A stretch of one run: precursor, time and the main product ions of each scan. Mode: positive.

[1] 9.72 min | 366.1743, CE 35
strong (>30%): 366.1742 265.1258
medium (5-30%): 322.1475
weak (<5%): 286.2902 225.9444 152.9534 125.1097 79.9461 76.8782 75.0974

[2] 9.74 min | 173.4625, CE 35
strong (>30%): 173.4624 147.3777 147.3674 147.3585 147.3495 101.8296 89.7839 82.0802
medium (5-30%): 159.6248 69.8555

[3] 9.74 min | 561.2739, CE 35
strong (>30%): 561.2733
medium (5-30%): 433.2139 348.1627 291.1415
weak (<5%): 516.2507 500.5656 451.1026 444.9653 265.1254 220.9319

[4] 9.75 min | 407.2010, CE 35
strong (>30%): 407.2007
medium (5-30%): 362.1775
weak (<5%): 389.1910 348.1632 265.1261 208.1051 83.0179

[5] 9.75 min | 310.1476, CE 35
strong (>30%): 310.1476
medium (5-30%): 255.9960 233.0163 97.9972 81.0049 79.9209

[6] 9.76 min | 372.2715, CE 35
strong (>30%): 372.2712
medium (5-30%): 369.2780 348.3920 327.1990 211.1180 195.0028 145.1328 115.0860 115.0285 70.0647

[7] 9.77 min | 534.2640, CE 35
strong (>30%): 534.2626
medium (5-30%): 516.2531 133.0851
weak (<5%): 398.7711 297.1854 256.7474 240.7578 170.0605 113.1191 89.0592

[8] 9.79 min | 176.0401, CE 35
strong (>30%): 176.0403 134.0181
medium (5-30%): 118.0854 101.1040 90.1043 87.0882

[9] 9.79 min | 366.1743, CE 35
strong (>30%): 366.1743
medium (5-30%): 322.1471 265.1258 208.1056
weak (<5%): 329.6932 193.8388 179.9605 68.9256

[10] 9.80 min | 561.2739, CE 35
strong (>30%): 561.2745
weak (<5%): 532.5892 419.1992 362.1446 291.1423 179.2078 169.0037 137.8790 79.0370 76.8786

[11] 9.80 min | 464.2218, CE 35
strong (>30%): 464.2219
medium (5-30%): 348.1635 260.1232
weak (<5%): 411.2966 351.8174 295.9550 150.0508 110.1512 89.0592 76.9392

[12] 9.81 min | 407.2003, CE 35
strong (>30%): 407.2007
medium (5-30%): 362.1777 265.1260 208.1042
weak (<5%): 396.2870 371.0643 270.1024 254.0859 68.0746

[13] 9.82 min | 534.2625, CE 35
strong (>30%): 534.2629
medium (5-30%): 433.6727 89.0591
weak (<5%): 165.2121 161.1007 123.1227

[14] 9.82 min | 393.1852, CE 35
strong (>30%): 393.1854
medium (5-30%): 363.8247 355.3249 211.2553 147.0066 127.8805 104.1297 68.9623
weak (<5%): 112.0474 90.0486

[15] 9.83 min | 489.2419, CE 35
strong (>30%): 489.2422
medium (5-30%): 402.4957 390.1732 319.1374
weak (<5%): 179.1953 162.8490 76.0384

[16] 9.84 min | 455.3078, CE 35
strong (>30%): 455.3076 70.0647
medium (5-30%): 440.5013 152.9824 108.0201 107.0693 67.1000

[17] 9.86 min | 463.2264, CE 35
strong (>30%): 439.8322 246.7225 217.7442 152.8697 148.9616 89.0593 86.9213

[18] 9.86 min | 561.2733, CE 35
strong (>30%): 561.2734
medium (5-30%): 346.2176 283.9125 264.7475 223.1245 154.8497 141.9517 113.0996 100.0722 74.0156

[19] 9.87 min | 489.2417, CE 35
strong (>30%): 391.1750 362.1810 332.3063
medium (5-30%): 464.7354 436.2487 300.0081 97.1010 80.0768

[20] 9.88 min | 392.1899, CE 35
strong (>30%): 392.1900
medium (5-30%): 293.1199 271.7556 264.1304
weak (<5%): 186.2244 175.1994

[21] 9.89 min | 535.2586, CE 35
strong (>30%): 535.2578
medium (5-30%): 407.1997 265.1259 89.0591
weak (<5%): 515.4869 490.2381 336.1629 322.1474 142.1572 80.9347

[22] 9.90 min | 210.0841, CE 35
strong (>30%): 210.0840 173.4628
medium (5-30%): 125.9674 68.7371 64.7520 52.6479

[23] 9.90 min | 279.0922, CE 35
strong (>30%): 259.8848 144.9479 142.8951 136.9542 117.0360

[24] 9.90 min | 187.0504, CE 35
strong (>30%): 123.0523 119.9746 118.9668 88.0210 70.0647 60.9378
medium (5-30%): 171.8279 119.9582 95.9039 55.9342

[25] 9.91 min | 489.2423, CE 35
strong (>30%): 472.5656 426.4942 396.2950 391.1752 386.1271 370.1791 120.0682 68.0327

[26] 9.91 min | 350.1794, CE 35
strong (>30%): 350.1797 90.9761
medium (5-30%): 329.0791 115.1381 89.0592

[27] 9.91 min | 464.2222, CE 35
strong (>30%): 464.2221
medium (5-30%): 89.0592
weak (<5%): 356.8841 344.7274 249.1865 249.0472 220.1540 139.8986

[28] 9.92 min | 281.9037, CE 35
strong (>30%): 230.2173 162.1007 121.8306 90.9761
medium (5-30%): 187.2283

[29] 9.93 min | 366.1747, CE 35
strong (>30%): 366.1742
medium (5-30%): 188.2287
weak (<5%): 110.8661 83.0727

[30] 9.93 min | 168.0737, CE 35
strong (>30%): 168.0738
medium (5-30%): 99.7557 97.3418 84.9593 77.9396 62.8156 53.7542 51.6977

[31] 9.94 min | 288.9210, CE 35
strong (>30%): 220.9336 90.9762 57.0695
medium (5-30%): 267.8123 230.0393 210.8670 166.8958 99.0404 60.9119

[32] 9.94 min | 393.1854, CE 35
strong (>30%): 393.1857
medium (5-30%): 254.1556 163.0709 110.1236
weak (<5%): 90.9853

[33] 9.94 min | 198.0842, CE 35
strong (>30%): 198.0847 159.9576 154.0584 119.1489 111.8479 104.9182 97.0367 91.0537 59.0726 58.0647

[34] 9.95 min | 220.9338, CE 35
strong (>30%): 152.0853 91.0541 90.9761 88.0319
medium (5-30%): 175.2180 61.0823

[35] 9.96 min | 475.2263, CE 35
strong (>30%): 475.2259
weak (<5%): 436.1870 430.2045 378.1737 354.6928 224.8736 148.8305 142.0215 109.1042 77.0665

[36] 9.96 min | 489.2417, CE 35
strong (>30%): 489.2420
medium (5-30%): 390.1748 361.1834 179.8369 99.0097

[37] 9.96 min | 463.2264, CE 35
strong (>30%): 336.1628 322.1466 265.1258 194.0891 134.0180 89.0591
medium (5-30%): 139.9780

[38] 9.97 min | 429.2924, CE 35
strong (>30%): 429.2922
medium (5-30%): 284.2072 249.2388 197.1032 140.0816 129.0650 115.0860 112.0864 101.0705 70.0648

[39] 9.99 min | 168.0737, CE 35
strong (>30%): 168.0736
medium (5-30%): 157.8694 136.8237 99.8978 94.9873 84.9592 56.9645 54.9597 50.0714

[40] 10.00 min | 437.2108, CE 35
strong (>30%): 437.2086
weak (<5%): 322.1456 309.1513 238.1151 213.0217 187.1140 173.8958 164.9189 112.0702 80.9504

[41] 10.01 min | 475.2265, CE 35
strong (>30%): 475.2259
weak (<5%): 430.2036 406.1703 378.1738 371.4065 275.1101 265.1262 250.1148 226.0895 208.1045

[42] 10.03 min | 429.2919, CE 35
strong (>30%): 429.2917
medium (5-30%): 205.8828 197.9418 157.9195 144.9169 117.9983 101.0705

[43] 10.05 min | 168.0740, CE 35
strong (>30%): 144.3749 120.4006 110.6891 103.1654 102.9695 97.2989 84.9593 71.3305 70.5954 58.1466

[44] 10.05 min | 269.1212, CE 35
strong (>30%): 269.1211
medium (5-30%): 251.1103 225.0945 199.7613 64.9128 60.9109

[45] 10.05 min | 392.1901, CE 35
strong (>30%): 392.1895
weak (<5%): 371.3760 309.2432 306.9719 290.1858 268.1676 264.1300 241.1190 80.9137 76.9627

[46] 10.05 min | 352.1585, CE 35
strong (>30%): 352.1583
medium (5-30%): 334.1479 192.1080 163.1165 155.0388 138.0907 77.0223

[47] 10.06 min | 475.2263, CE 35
strong (>30%): 475.2262
medium (5-30%): 430.2043 250.1868 141.0517 75.0059

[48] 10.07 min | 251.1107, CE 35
strong (>30%): 251.1106
medium (5-30%): 98.9836 59.0488
weak (<5%): 138.8469 55.0000

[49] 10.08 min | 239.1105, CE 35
strong (>30%): 239.1107 89.0592
medium (5-30%): 157.1675 133.0852

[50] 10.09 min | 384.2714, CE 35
strong (>30%): 384.2722
medium (5-30%): 367.2443 315.7366 238.1538 211.1552 129.1020 117.0906 79.0087 70.0649 66.9514

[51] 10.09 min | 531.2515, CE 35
strong (>30%): 531.2518
medium (5-30%): 491.5373 452.0640 432.1833 424.2163 400.2542 351.9600 202.0381 179.8449 86.9251

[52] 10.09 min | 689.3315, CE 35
strong (>30%): 689.3311
medium (5-30%): 133.0851 89.0592
weak (<5%): 407.1336 361.8840 316.3234 164.1457 162.1417 109.8574

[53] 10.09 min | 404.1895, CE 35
strong (>30%): 404.1897
medium (5-30%): 350.1459 326.7921 270.7344 190.0626 125.1519 121.0918 114.9478

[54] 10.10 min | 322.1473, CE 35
strong (>30%): 306.9549 227.0294 129.8741 115.0748 103.9021

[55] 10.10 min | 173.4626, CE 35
strong (>30%): 173.4644 147.3839 147.3738 147.3637 147.3533 147.3450 147.3349 122.6679 98.9836 54.9832

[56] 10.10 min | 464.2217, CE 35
strong (>30%): 464.2212
medium (5-30%): 362.1785
weak (<5%): 393.1834 332.1298 322.1474 265.1258 89.0591

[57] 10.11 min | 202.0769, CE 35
strong (>30%): 202.0769
weak (<5%): 107.9048 102.0909 86.0597 70.9206 57.9380

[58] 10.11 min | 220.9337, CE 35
strong (>30%): 173.4588 90.9762
medium (5-30%): 211.2798 145.4169 72.8768 72.6357 65.7858 65.4405 64.2424 59.7897

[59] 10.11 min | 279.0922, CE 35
strong (>30%): 250.2762 240.8580 224.2703 218.0703 211.0301 170.8459 169.8593

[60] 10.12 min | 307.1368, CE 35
strong (>30%): 307.1366
medium (5-30%): 288.2630 246.8911 90.9762 88.9091 68.0157

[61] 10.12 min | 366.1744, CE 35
strong (>30%): 366.1741
medium (5-30%): 322.1477 265.1270 219.1425 171.9073 136.0241 62.9174

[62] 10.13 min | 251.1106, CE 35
strong (>30%): 251.1102 59.0488
medium (5-30%): 98.9834

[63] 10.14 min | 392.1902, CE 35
strong (>30%): 392.1900
medium (5-30%): 375.1662 374.1802
weak (<5%): 354.9127 350.9783 80.0622

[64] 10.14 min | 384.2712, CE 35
strong (>30%): 384.2714
medium (5-30%): 367.3675 212.8576 211.1544 129.1019 118.0388 117.0902 92.9546 70.0648

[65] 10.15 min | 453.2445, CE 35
strong (>30%): 453.2453 259.2552 244.8092 236.1538 228.1329 79.1119 70.0648
medium (5-30%): 296.0664

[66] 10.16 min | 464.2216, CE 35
strong (>30%): 464.2217
medium (5-30%): 439.7925 419.0129 418.4234 388.0169 366.2807 354.1457 336.9607 262.8024 89.0592

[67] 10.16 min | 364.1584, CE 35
strong (>30%): 364.1584
medium (5-30%): 231.5358 173.4614 147.3785 147.3695 147.3584 147.3502 147.3388 113.2826 62.1381

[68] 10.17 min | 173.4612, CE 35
strong (>30%): 173.4631 147.3755 147.3667 147.3569 147.3477 122.6310 116.0701 86.2560 78.1893 70.2606

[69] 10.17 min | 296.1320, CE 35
strong (>30%): 296.1318
medium (5-30%): 278.1217 134.8703 108.9825 64.0767 58.0094

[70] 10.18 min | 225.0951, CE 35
strong (>30%): 225.0949
medium (5-30%): 197.1572 195.2193 175.1508 149.9649 84.0567

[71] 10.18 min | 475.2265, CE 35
strong (>30%): 475.2260
medium (5-30%): 250.1149
weak (<5%): 228.8438 228.7638

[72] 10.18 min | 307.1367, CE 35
strong (>30%): 307.1364
medium (5-30%): 255.8799 213.7967 97.0695 90.9761 90.0412

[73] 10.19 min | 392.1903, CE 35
strong (>30%): 392.1900
medium (5-30%): 207.1096
weak (<5%): 325.1005 325.0775 264.1312 208.9883 106.9794 92.8628 89.0593 85.0002

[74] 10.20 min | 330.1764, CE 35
strong (>30%): 242.1127 70.0648
medium (5-30%): 318.8366 309.1552 307.7149 266.8347 186.1231 134.1758 106.0782 98.9839

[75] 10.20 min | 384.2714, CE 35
strong (>30%): 384.2714 367.1965 330.7698 233.1226 225.7950 220.0045 117.0903 89.9488 85.0157 70.0647

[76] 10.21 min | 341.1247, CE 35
strong (>30%): 341.1248 277.1262 250.1032
medium (5-30%): 194.0892 84.0508 70.0646

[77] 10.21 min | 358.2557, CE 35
strong (>30%): 358.2554 70.0647
medium (5-30%): 341.4196 170.1152 170.0044 152.8664 78.0735 69.0283

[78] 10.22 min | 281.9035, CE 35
strong (>30%): 173.4599 116.1690
medium (5-30%): 259.3687 253.4447 182.4574 122.5698 90.9761 89.0971 62.0541 57.2799

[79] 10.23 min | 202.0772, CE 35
strong (>30%): 202.0768
medium (5-30%): 131.0809 86.0596
weak (<5%): 186.1780 138.9652 106.0338 105.9489 103.0815 56.9587 53.9580

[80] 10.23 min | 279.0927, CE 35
strong (>30%): 263.1100 255.8819 251.1109 241.0412 136.1355 119.8643 119.1418 97.9884 76.9869 75.0903

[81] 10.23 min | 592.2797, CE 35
strong (>30%): 592.2792
medium (5-30%): 490.2369 322.1473
weak (<5%): 554.7660 550.9295 454.4798 362.1796 265.1257 133.0853 89.0592

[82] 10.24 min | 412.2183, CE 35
strong (>30%): 319.0897 278.1594 242.1486 191.9079 171.0755 145.0964 87.0435 70.0648

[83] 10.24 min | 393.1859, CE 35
strong (>30%): 393.1852
medium (5-30%): 300.1216 150.9107 68.9430

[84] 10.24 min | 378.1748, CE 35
strong (>30%): 378.1742
medium (5-30%): 362.0076 189.2270 118.9760
weak (<5%): 186.0431

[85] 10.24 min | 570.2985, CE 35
strong (>30%): 570.3026 300.1664 243.1447 226.1174 200.1015 89.0593
medium (5-30%): 350.2359 307.2616

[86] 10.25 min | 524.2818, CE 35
strong (>30%): 524.2814 200.1388 127.0862 89.0592 70.0647
medium (5-30%): 493.2397 370.2063 267.1294 225.1983 116.0247

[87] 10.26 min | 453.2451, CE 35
strong (>30%): 402.7768 365.8971 355.3702 246.8474 228.1330 215.9206 164.2139 128.9246

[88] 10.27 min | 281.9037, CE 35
strong (>30%): 250.2540 229.2363 191.2200 114.9314 90.9762 59.9641

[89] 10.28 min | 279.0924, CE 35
strong (>30%): 173.4604
medium (5-30%): 230.5423 216.3791 207.3581 122.3574 91.0098 57.1628

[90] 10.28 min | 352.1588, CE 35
strong (>30%): 352.1581
medium (5-30%): 317.3477 311.3557 307.7147 246.1203 235.8215 218.8280 198.1238 181.1351

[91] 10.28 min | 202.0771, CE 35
strong (>30%): 202.0769
weak (<5%): 186.2163 177.9479 139.1691 107.8793 76.8872

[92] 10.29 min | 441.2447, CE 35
strong (>30%): 441.2440 226.1539 70.0647
medium (5-30%): 295.3322 129.1014

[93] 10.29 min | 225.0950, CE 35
strong (>30%): 225.0949 173.1268 141.1015 112.0376 77.0919 53.0276
medium (5-30%): 61.0392

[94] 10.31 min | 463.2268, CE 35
strong (>30%): 463.2266
medium (5-30%): 445.2212 390.2664 335.1304 310.9421 244.1423 224.2637 177.9259 89.0194

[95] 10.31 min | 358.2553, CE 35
strong (>30%): 358.2551 70.0647
medium (5-30%): 273.0621 221.1966 171.1232 144.8788 143.1171 112.0862 83.1104

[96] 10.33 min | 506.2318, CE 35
strong (>30%): 506.2313
medium (5-30%): 476.2210
weak (<5%): 419.1997 360.8828 307.1364 277.7983 235.2059 229.1022 155.9403 122.9028

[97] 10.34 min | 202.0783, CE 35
strong (>30%): 202.0768
medium (5-30%): 114.0907 72.0803
weak (<5%): 191.1722 65.0394

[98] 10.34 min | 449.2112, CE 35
strong (>30%): 449.2108
medium (5-30%): 173.4665 173.4570
weak (<5%): 298.8067 292.4911 201.4060 147.3350 111.2332 87.0172

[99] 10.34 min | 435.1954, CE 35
strong (>30%): 435.1951
medium (5-30%): 348.8672 314.6848 266.1078 210.9224 208.2314 190.7825 119.0375 92.9159

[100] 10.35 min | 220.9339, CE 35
strong (>30%): 90.9761
medium (5-30%): 189.2371 61.0139 58.0633

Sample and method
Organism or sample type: Homo sapiens
Mass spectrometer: Obitrap ID-X Tribrid
Decomposition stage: Fresh
Clinical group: deceased body donor
Time: 2-10 days (fresh, pre-placement)
Method: HILIC, positive ESI, metabolomics
Material: tibial bone
Study: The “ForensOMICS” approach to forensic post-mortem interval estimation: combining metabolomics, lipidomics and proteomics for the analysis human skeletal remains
